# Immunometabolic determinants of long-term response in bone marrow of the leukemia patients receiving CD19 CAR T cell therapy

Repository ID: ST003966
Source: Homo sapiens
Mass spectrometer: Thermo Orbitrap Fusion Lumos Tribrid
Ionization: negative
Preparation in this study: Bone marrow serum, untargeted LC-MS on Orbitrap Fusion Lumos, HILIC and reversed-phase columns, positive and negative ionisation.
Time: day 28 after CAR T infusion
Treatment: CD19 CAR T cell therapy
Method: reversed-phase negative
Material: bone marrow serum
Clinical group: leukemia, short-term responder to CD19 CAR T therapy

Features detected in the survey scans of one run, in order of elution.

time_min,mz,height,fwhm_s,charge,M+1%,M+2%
11.35,159.066,5.1e5,32,-,-,-
11.35,459.047,4.9e5,5,-,-,-
11.35,557.006,4.8e5,17,-,-,-
11.35,255.026,4.8e5,55,-,-,-
11.35,545.044,3.7e5,9,-,-,-
11.35,599.015,3.7e5,6,-,-,-
11.36,489.357,1.1e6,4,-,-,-
11.36,489.038,6.2e5,50,-,-,-
11.36,395.033,6.0e5,35,-,-,-
11.36,293.003,5.2e5,98,-,-,-
11.36,647.016,4.4e5,22,-,-,-
11.36,521.044,4.4e5,41,-,-,-
11.37,592.467,1.1e6,9,-,-,-
11.37,385.010,1.1e6,105,-,-,-
11.37,136.892,1.1e6,8,-,-,-
11.37,397.206,1.0e6,19,-,-,-
11.37,374.132,9.7e5,2,-,-,-
11.37,273.098,9.2e5,8,-,-,-
11.37,483.045,8.4e5,58,-,-,-
11.37,333.017,8.3e5,66,-,-,-
11.37,231.087,7.3e5,8,-,-,-
11.37,543.047,7.3e5,47,-,-,-
11.37,314.988,7.2e5,59,-,-,-
11.37,273.134,6.7e5,9,-,-,-
11.37,587.036,6.5e5,13,-,-,-
11.37,433.048,6.3e5,55,-,-,-
11.37,615.009,4.4e5,7,-,-,-
11.37,164.997,4.3e5,18,-,-,-
11.38,273.017,1.2e6,48,-,-,-
11.38,427.021,8.8e5,83,-,-,-
11.38,533.043,8.4e5,64,-,-,-
11.38,425.025,8.3e5,45,-,-,-
11.38,407.014,7.5e5,51,-,-,-
11.38,513.037,6.0e5,59,-,-,-
11.38,187.061,5.9e5,12,-,-,-
11.38,102.932,5.8e5,14,-,-,-
11.38,146.987,5.4e5,35,-,-,-
11.38,579.009,5.1e5,9,-,-,-
11.38,421.030,4.9e5,8,-,-,-
11.38,571.041,4.8e5,60,-,-,-
11.38,253.010,4.4e5,20,-,-,-
11.39,331.001,9.7e5,135,-,-,-
11.39,274.994,8.3e5,32,-,-,-
11.39,305.023,8.1e5,54,-,-,-
11.39,359.014,6.9e5,59,-,-,-
11.39,313.010,6.8e5,99,-,-,-
11.39,605.027,5.5e5,24,-,-,-
11.39,263.012,5.3e5,50,-,-,-
11.39,483.027,5.3e5,58,-,-,-
11.39,549.000,4.9e5,19,-,-,-
11.40,324.992,9.9e5,133,-,-,-
11.40,449.024,9.7e5,67,-,-,-
11.40,286.994,9.0e5,110,-,-,-
11.40,387.007,8.6e5,136,-,-,-
11.40,248.902,6.5e5,15,-,-,-
11.40,235.000,5.9e5,44,-,-,-
11.40,563.034,5.8e5,53,-,-,-
11.40,409.030,4.9e5,66,-,-,-
11.40,575.054,4.8e5,44,-,-,-
11.40,233.004,4.5e5,12,-,-,-
11.41,477.018,1.1e6,134,-,-,-
11.41,331.021,6.2e5,28,-,-,-
11.41,639.029,4.8e5,20,-,-,-
11.41,581.006,4.8e5,14,-,-,-
11.41,575.035,4.5e5,18,-,-,-
11.42,400.148,1.2e6,4,-,-,-
11.42,385.030,6.9e5,52,-,-,-
11.42,130.929,6.4e5,12,-,-,-
11.42,230.988,6.2e5,31,-,-,-
11.42,523.040,5.9e5,11,-,-,-
11.42,304.985,5.7e5,130,-,-,-
11.42,116.996,5.5e5,36,-,-,-
11.42,389.023,4.9e5,31,-,-,-
11.42,441.037,4.5e5,40,-,-,-
11.42,258.981,4.3e5,35,-,-,-
11.43,349.011,1.0e6,32,-,-,-
11.43,334.995,1.0e6,141,-,-,-
11.43,435.027,9.5e5,123,-,-,-
11.43,507.028,9.1e5,32,-,-,-
11.43,429.018,8.8e5,58,-,-,-
11.43,559.041,8.4e5,16,-,-,-
11.43,142.929,6.7e5,15,-,-,-
11.43,537.038,6.3e5,20,-,-,-
11.43,243.087,6.3e5,8,-,-,-
11.43,493.031,6.2e5,51,-,-,-
11.43,299.014,6.1e5,31,-,-,-
11.43,493.050,5.9e5,48,-,-,-
11.43,411.027,5.4e5,58,-,-,-
11.43,531.047,3.7e5,19,-,-,-
11.44,445.031,1.3e6,15,-,-,-
11.44,451.039,1.3e6,65,-,-,-
11.44,521.421,1.3e6,6,-,-,-
11.44,495.028,1.2e6,34,-,-,-
11.44,231.932,1.2e6,4,-,-,-
11.44,561.037,1.2e6,53,-,-,-
11.44,443.015,1.2e6,32,-,-,-
11.44,403.021,1.1e6,123,-,-,-
11.44,565.447,1.1e6,9,-,-,-
11.44,527.035,1.1e6,29,-,-,-
11.44,459.009,1.1e6,32,-,-,-
11.44,567.463,1.1e6,4,-,-,-
11.44,477.038,1.0e6,12,-,-,-
11.44,509.024,1.0e6,51,-,-,-
11.44,329.161,1.0e6,3,-,-,-
11.44,311.169,9.3e5,4,-,-,-
11.44,457.012,9.1e5,42,-,-,-
11.44,365.004,9.1e5,136,-,-,-
11.44,287.114,8.8e5,9,-,-,-
11.44,409.012,8.6e5,32,-,-,-
11.44,461.025,8.5e5,47,-,-,-
11.44,609.039,8.3e5,15,-,-,-
11.44,379.020,8.1e5,53,-,-,-
11.44,473.025,8.0e5,20,-,-,-
11.44,128.929,7.8e5,11,-,-,-
11.44,480.310,7.7e5,21,-,-,-
11.44,363.027,7.7e5,13,-,-,-
11.44,271.228,7.5e5,7,-,-,-
11.44,591.048,7.2e5,9,-,-,-
11.44,555.029,7.1e5,16,-,-,-
11.44,343.140,7.0e5,6,-,-,-
11.44,491.034,6.9e5,42,-,-,-
11.44,505.032,6.8e5,32,-,-,-
11.44,457.031,6.7e5,65,-,-,-
11.44,553.032,6.6e5,11,-,-,-
11.44,505.336,6.5e5,8,-,-,-
11.44,515.052,6.5e5,58,-,-,-
11.44,301.129,6.5e5,6,-,-,-
11.44,593.025,6.5e5,6,-,-,-
11.44,559.473,6.1e5,11,-,-,-
11.44,271.119,6.1e5,2,-,-,-
11.44,229.108,5.9e5,8,-,-,-
11.44,427.040,5.8e5,16,-,-,-
11.44,257.103,5.7e5,7,-,-,-
11.44,541.051,5.6e5,11,-,-,-
11.44,391.021,5.6e5,64,-,-,-
11.44,621.039,5.6e5,11,-,-,-
11.44,455.034,5.4e5,17,-,-,-
11.44,423.027,5.4e5,30,-,-,-
11.44,609.474,5.4e5,7,-,-,-
11.44,469.390,5.3e5,4,-,-,-
11.44,443.034,5.3e5,31,-,-,-
11.44,551.016,5.3e5,8,-,-,-
11.44,571.022,5.0e5,21,-,-,-
11.44,433.030,5.0e5,49,-,-,-
11.44,417.037,4.9e5,54,-,-,-
11.44,515.034,4.8e5,18,-,-,-
11.44,492.994,4.8e5,15,-,-,-
11.44,375.026,4.7e5,55,-,-,-
11.44,560.999,4.5e5,4,-,-,-
11.44,547.059,4.5e5,85,-,-,-
11.44,449.043,4.5e5,35,-,-,-
11.44,550.996,4.4e5,29,-,-,-
11.44,538.997,4.2e5,10,-,-,-
11.44,545.044,3.9e5,5,-,-,-
11.45,411.009,1.1e6,51,-,-,-
11.45,561.414,1.1e6,4,-,-,-
11.45,413.025,1.1e6,31,-,-,-
11.45,417.017,1.1e6,107,-,-,-
11.45,491.016,1.0e6,32,-,-,-
11.45,475.022,1.0e6,51,-,-,-
11.45,441.019,8.7e5,31,-,-,-
11.45,113.926,8.6e5,13,-,-,-
11.45,539.035,8.6e5,29,-,-,-
11.45,481.030,8.1e5,67,-,-,-
11.45,467.034,7.3e5,129,-,-,-
11.45,259.082,7.3e5,8,-,-,-
11.45,509.044,6.5e5,15,-,-,-
11.45,499.041,5.9e5,50,-,-,-
11.45,134.865,5.1e5,11,-,-,-
11.46,435.008,1.2e6,132,-,-,-
11.46,463.040,6.3e5,51,-,-,-
11.46,212.998,5.9e5,13,-,-,-
11.46,186.999,5.5e5,133,-,-,-
11.46,482.990,5.4e5,8,-,-,-
11.46,509.421,4.9e5,3,-,-,-
11.46,591.010,4.7e5,6,-,-,-
11.47,565.049,7.1e5,65,-,-,-
11.47,289.010,6.3e5,59,-,-,-
11.47,211.000,4.2e5,12,-,-,-
11.47,206.988,4.0e5,10,-,-,-
11.47,242.988,3.7e5,10,-,-,-
11.48,127.001,5.6e5,114,-,-,-
11.48,131.035,4.4e5,27,-,-,-
11.49,197.003,5.2e5,131,-,-,-
11.49,164.997,4.0e5,65,-,-,-
11.50,205.009,4.4e5,13,-,-,-
11.50,855.595,3.7e5,7,-,-,-
11.50,173.003,3.7e5,8,-,-,-
11.50,484.987,3.5e5,5,-,-,-
11.51,371.014,1.2e6,105,-,-,-
11.51,591.028,4.5e5,33,-,-,-
11.51,191.014,4.2e5,57,-,-,-
11.51,533.025,4.0e5,49,-,-,-
11.51,270.981,3.7e5,11,-,-,-
11.51,297.017,3.4e5,4,-,-,-
11.51,287.032,3.3e5,10,-,-,-
11.51,518.990,3.1e5,16,-,-,-
11.52,278.988,5.5e5,138,-,-,-
11.53,465.359,4.6e5,4,-,-,-
11.53,609.018,3.8e5,5,-,-,-
